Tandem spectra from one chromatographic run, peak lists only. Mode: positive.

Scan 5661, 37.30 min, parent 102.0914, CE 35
x:60.122, intensity:515
x:74.151, intensity:58
x:81.603, intensity:1000
x:90.339, intensity:322

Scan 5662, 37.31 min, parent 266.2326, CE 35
x:168.219, intensity:28
x:206.211, intensity:22
x:221.765, intensity:21
x:225.079, intensity:52
x:229.998, intensity:23
x:248.313, intensity:285
x:249.053, intensity:1000
x:250.114, intensity:47
x:251.010, intensity:156

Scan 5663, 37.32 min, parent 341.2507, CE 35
x:135.128, intensity:45
x:247.298, intensity:47
x:305.114, intensity:33
x:323.222, intensity:1000

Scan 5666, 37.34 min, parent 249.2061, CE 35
x:101.064, intensity:64
x:115.119, intensity:332
x:117.111, intensity:143
x:173.145, intensity:1000
x:175.057, intensity:77
x:191.086, intensity:21
x:207.155, intensity:25
x:231.145, intensity:71

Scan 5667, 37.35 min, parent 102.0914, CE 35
x:60.128, intensity:588
x:74.113, intensity:60
x:81.659, intensity:1000
x:90.380, intensity:325

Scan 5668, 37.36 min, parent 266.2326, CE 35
x:224.933, intensity:40
x:234.850, intensity:29
x:236.191, intensity:24
x:238.177, intensity:27
x:249.113, intensity:1000
x:250.985, intensity:98

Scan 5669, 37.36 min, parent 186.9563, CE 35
x:97.010, intensity:137
x:115.082, intensity:294
x:124.994, intensity:258
x:129.020, intensity:99
x:138.045, intensity:25
x:142.945, intensity:217
x:145.938, intensity:1000
x:164.034, intensity:73
x:168.950, intensity:23

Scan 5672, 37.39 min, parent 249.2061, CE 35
x:114.941, intensity:330
x:117.099, intensity:114
x:172.972, intensity:1000
x:175.020, intensity:67
x:231.150, intensity:70

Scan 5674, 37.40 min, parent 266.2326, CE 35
x:165.007, intensity:29
x:224.112, intensity:27
x:225.044, intensity:79
x:235.153, intensity:27
x:238.161, intensity:61
x:249.196, intensity:1000
x:251.129, intensity:182
x:257.163, intensity:71

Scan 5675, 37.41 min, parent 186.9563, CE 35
x:97.089, intensity:153
x:115.088, intensity:268
x:124.996, intensity:227
x:129.084, intensity:77
x:143.073, intensity:216
x:145.930, intensity:1000
x:163.850, intensity:79
x:169.090, intensity:21
x:177.190, intensity:26

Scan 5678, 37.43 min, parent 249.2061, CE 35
x:101.027, intensity:61
x:114.045, intensity:26
x:114.982, intensity:364
x:117.082, intensity:127
x:173.081, intensity:1000
x:175.196, intensity:53
x:207.067, intensity:30
x:231.113, intensity:71

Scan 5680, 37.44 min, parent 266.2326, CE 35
x:249.114, intensity:1000
x:251.030, intensity:108

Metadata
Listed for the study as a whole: Physcomitrium patens, blank sample
Mass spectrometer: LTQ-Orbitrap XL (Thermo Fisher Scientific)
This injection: treatment: control; organism: Physcomitrium patens; tissue: gametophore; strain: Gransden
Study: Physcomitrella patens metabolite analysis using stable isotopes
